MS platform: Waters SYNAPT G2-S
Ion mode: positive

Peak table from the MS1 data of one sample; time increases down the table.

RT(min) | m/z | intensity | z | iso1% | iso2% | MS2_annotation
6.87 | 391.136 | 1.5e4 | 1 | 17 | - |
6.87 | 561.341 | 1.1e4 | - | - | - |
6.87 | 435.198 | 7.0e3 | 1 | 21 | - |
6.87 | 326.233 | 6.3e3 | - | - | - |
6.87 | 319.190 | 4.9e3 | - | - | - |
6.87 | 147.117 | 4.5e3 | - | - | - |
6.87 | 337.253 | 4.2e3 | - | - | - |
6.87 | 165.092 | 4.0e3 | - | - | - |
6.93 | 358.259 | 2.1e5 | 1 | 20 | - |
6.93 | 441.209 | 5.5e4 | 1 | 20 | - |
6.93 | 257.226 | 2.1e4 | - | - | - |
6.93 | 386.290 | 1.9e4 | - | - | - |
6.93 | 648.334 | 1.3e4 | - | - | - |
6.93 | 369.152 | 1.2e4 | - | - | - |
6.93 | 453.173 | 9.9e3 | - | - | - |
6.93 | 300.160 | 9.7e3 | - | - | - |
6.93 | 357.278 | 9.0e3 | - | - | - |
6.93 | 265.179 | 6.9e3 | - | - | - |
6.93 | 457.180 | 5.8e3 | - | - | - |
6.93 | 189.164 | 5.5e3 | - | - | - |
6.93 | 323.183 | 5.0e3 | - | - | - |
6.93 | 257.157 | 4.8e3 | - | - | - |
6.93 | 207.174 | 4.7e3 | - | - | - |
6.93 | 349.199 | 4.6e3 | - | - | - |
6.93 | 161.133 | 4.3e3 | - | - | - |
6.93 | 322.142 | 4.0e3 | - | - | - |
6.93 | 321.168 | 3.3e3 | - | - | - |
6.93 | 416.200 | 3.3e3 | - | - | - |
6.93 | 393.224 | 3.0e3 | - | - | - |
6.93 | 463.192 | 2.9e3 | - | - | - |
7.01 | 209.118 | 3.4e5 | - | - | - |
7.01 | 251.128 | 2.7e4 | - | - | - |
7.01 | 485.235 | 2.0e4 | - | - | - |
7.01 | 454.293 | 1.5e4 | - | - | - |
7.01 | 261.110 | 1.4e4 | - | - | - |
7.01 | 381.260 | 6.3e3 | - | - | - |
7.01 | 651.370 | 6.1e3 | - | - | - |
7.01 | 511.250 | 5.1e3 | - | - | - |
7.01 | 409.221 | 4.5e3 | - | - | - |
7.01 | 251.201 | 3.9e3 | - | - | - |
7.01 | 377.230 | 3.6e3 | - | - | - |
7.01 | 344.189 | 3.6e3 | - | - | - |
7.01 | 381.315 | 3.0e3 | - | - | - |
7.07 | 328.249 | 2.9e5 | 1 | 17 | - |
7.07 | 437.214 | 4.8e4 | 1 | 22 | - |
7.07 | 489.246 | 2.6e4 | - | - | - |
7.07 | 255.211 | 2.2e4 | - | - | - |
7.07 | 340.248 | 1.3e4 | - | - | - |
7.07 | 479.225 | 1.2e4 | - | - | - |
7.07 | 203.180 | 8.0e3 | - | - | - |
7.07 | 455.224 | 6.3e3 | - | - | - |
7.07 | 563.282 | 4.4e3 | - | - | - |
7.07 | 465.209 | 4.4e3 | 1 | 25 | - |
7.07 | 523.250 | 4.3e3 | - | - | - |
7.15 | 379.245 | 4.3e3 | - | - | - |
7.15 | 322.274 | 3.3e3 | - | - | - |
7.15 | 487.252 | 3.3e3 | - | - | - |
7.21 | 414.300 | 8.2e4 | 1 | 26 | - |
7.21 | 472.303 | 2.7e4 | - | - | - |
7.21 | 339.268 | 4.9e3 | - | - | - |
7.21 | 479.273 | 3.9e3 | - | - | - |
7.21 | 163.148 | 3.5e3 | - | - | - |
7.21 | 483.254 | 3.4e3 | - | - | - |
7.27 | 355.263 | 2.1e4 | 1 | 26 | - |
7.27 | 443.225 | 1.5e4 | - | - | - |
7.27 | 373.274 | 7.0e3 | - | - | - |
7.27 | 478.247 | 3.3e3 | - | - | - |
7.35 | 513.266 | 2.8e4 | 1 | 28 | 5 |
7.35 | 342.264 | 2.4e4 | 1 | 20 | - |
7.35 | 279.232 | 7.6e3 | - | - | - |
7.41 | 271.188 | 3.9e3 | - | - | - |
7.41 | 469.239 | 3.9e3 | 1 | 27 | - |
7.49 | 288.290 | 2.2e4 | 1 | 19 | - |
7.49 | 416.316 | 1.3e4 | - | - | - |
7.49 | 419.203 | 5.1e3 | - | - | - |
7.54 | 405.224 | 3.3e3 | - | - | - |
7.62 | 449.250 | 6.2e3 | 1 | 22 | - |
7.62 | 515.282 | 3.3e3 | - | - | - |
7.62 | 493.276 | 3.0e3 | 1 | 27 | - |
7.68 | 209.118 | 2.1e5 | - | - | - |
7.74 | 376.259 | 1.2e4 | - | - | - |
7.82 | 421.218 | 5.9e3 | - | - | - |
7.95 | 268.264 | 3.9e3 | - | - | - |
8.15 | 100.957 | 3.7e3 | - | - | - |
8.20 | 359.240 | 3.6e4 | 1 | 18 | - |
8.20 | 139.988 | 5.6e3 | - | - | - |
8.20 | 375.214 | 3.3e3 | 1 | 22 | - |
8.28 | 332.331 | 8.6e3 | - | - | - |
8.28 | 241.178 | 5.2e3 | - | - | - |
8.42 | 402.357 | 4.3e3 | - | - | - |
8.67 | 365.136 | 3.2e4 | 1 | 18 | - |
8.67 | 381.109 | 3.9e3 | - | - | - |
8.75 | 335.126 | 7.0e4 | - | - | - |
8.75 | 313.235 | 9.5e3 | - | - | - |
8.75 | 269.209 | 6.8e3 | - | - | - |
8.75 | 399.251 | 6.5e3 | - | - | - |
8.88 | 301.141 | 2.8e4 | - | - | - |
9.08 | 283.224 | 1.0e4 | - | - | - |
9.08 | 228.232 | 4.6e3 | - | - | - |
9.08 | 327.250 | 3.7e3 | - | - | - |
9.14 | 375.250 | 1.6e4 | - | - | - |
9.14 | 331.224 | 1.1e4 | - | - | - |
9.14 | 419.276 | 1.1e4 | - | - | - |
9.14 | 507.328 | 6.2e3 | - | - | - |
9.22 | 309.204 | 1.0e4 | 1 | 16 | - |
9.22 | 350.267 | 6.6e3 | - | - | - |
9.22 | 363.251 | 3.3e3 | - | - | - |
9.41 | 341.266 | 4.4e4 | 1 | 17 | - |
9.41 | 297.240 | 3.4e4 | 1 | 18 | - |
9.41 | 385.292 | 2.8e4 | - | - | - |
9.41 | 429.318 | 1.5e4 | - | - | - |
9.41 | 491.297 | 4.2e3 | - | - | - |
9.55 | 170.097 | 6.8e3 | - | - | - | C12H12N+
9.55 | 144.102 | 5.8e3 | 1 | 10 | - |
9.61 | 311.256 | 6.6e4 | 1 | 17 | - |
9.61 | 355.282 | 2.0e4 | 1 | 22 | - |
9.61 | 327.230 | 5.2e3 | - | - | - |
9.61 | 256.264 | 4.5e3 | - | - | - |
9.61 | 371.256 | 3.2e3 | - | - | - |
9.69 | 399.308 | 8.4e3 | 1 | 24 | - |
9.69 | 443.334 | 4.7e3 | - | - | - |
9.69 | 282.279 | 4.5e3 | - | - | - |
9.75 | 369.261 | 4.2e3 | - | - | - |
9.83 | 325.272 | 1.8e4 | - | - | - |
9.83 | 282.222 | 3.1e3 | - | - | - |
9.96 | 369.298 | 1.4e4 | - | - | - |
9.96 | 413.323 | 1.2e4 | - | - | - |
10.08 | 166.084 | 3.2e3 | 1 | 10 | - |
10.29 | 217.105 | 3.9e3 | - | - | - |
10.35 | 173.079 | 3.8e3 | - | - | - |
10.54 | 429.239 | 7.5e3 | 1 | 27 | - |
10.54 | 413.266 | 7.2e3 | 1 | 26 | - |
10.54 | 229.141 | 4.1e3 | - | - | - |
10.82 | 610.183 | 1.1e4 | 1 | 58 | 38 |
10.82 | 631.112 | 6.2e3 | 1 | 57 | 53 |
11.36 | 701.408 | 5.8e3 | - | - | - |
12.75 | 557.093 | 1.9e4 | 1 | 48 | 40 |
13.14 | 124.087 | 2.1e4 | 1 | 7 | - |
13.14 | 247.167 | 2.9e3 | - | - | - |
13.22 | 103.956 | 8.4e3 | - | - | - |
13.22 | 102.128 | 6.1e3 | - | - | - |
13.22 | 144.982 | 4.4e3 | - | - | - |
13.22 | 105.954 | 3.7e3 | - | - | - |
13.27 | 128.144 | 3.0e3 | - | - | - |
13.27 | 148.087 | 2.9e3 | - | - | - |
13.33 | 230.141 | 7.9e3 | - | - | - |
13.33 | 165.114 | 5.7e3 | - | - | - |
13.33 | 194.118 | 3.3e3 | - | - | - |
13.55 | 184.885 | 4.2e3 | - | - | - |
13.55 | 131.930 | 3.7e3 | - | - | - |
13.69 | 113.964 | 2.1e4 | 1 | 4 | - |
13.74 | 141.959 | 7.3e3 | - | - | - |
13.74 | 142.966 | 3.5e3 | - | - | - |
13.80 | 137.988 | 1.9e4 | 1 | 8 | - |
13.80 | 190.934 | 7.7e3 | - | - | - |
13.80 | 126.972 | 4.4e3 | 1 | 8 | 7 |
13.80 | 112.956 | 3.4e3 | - | - | - |
13.88 | 117.935 | 3.6e3 | 1 | 7 | - |
13.88 | 130.967 | 3.4e3 | - | - | - |
13.88 | 158.962 | 3.3e3 | 1 | 8 | - |
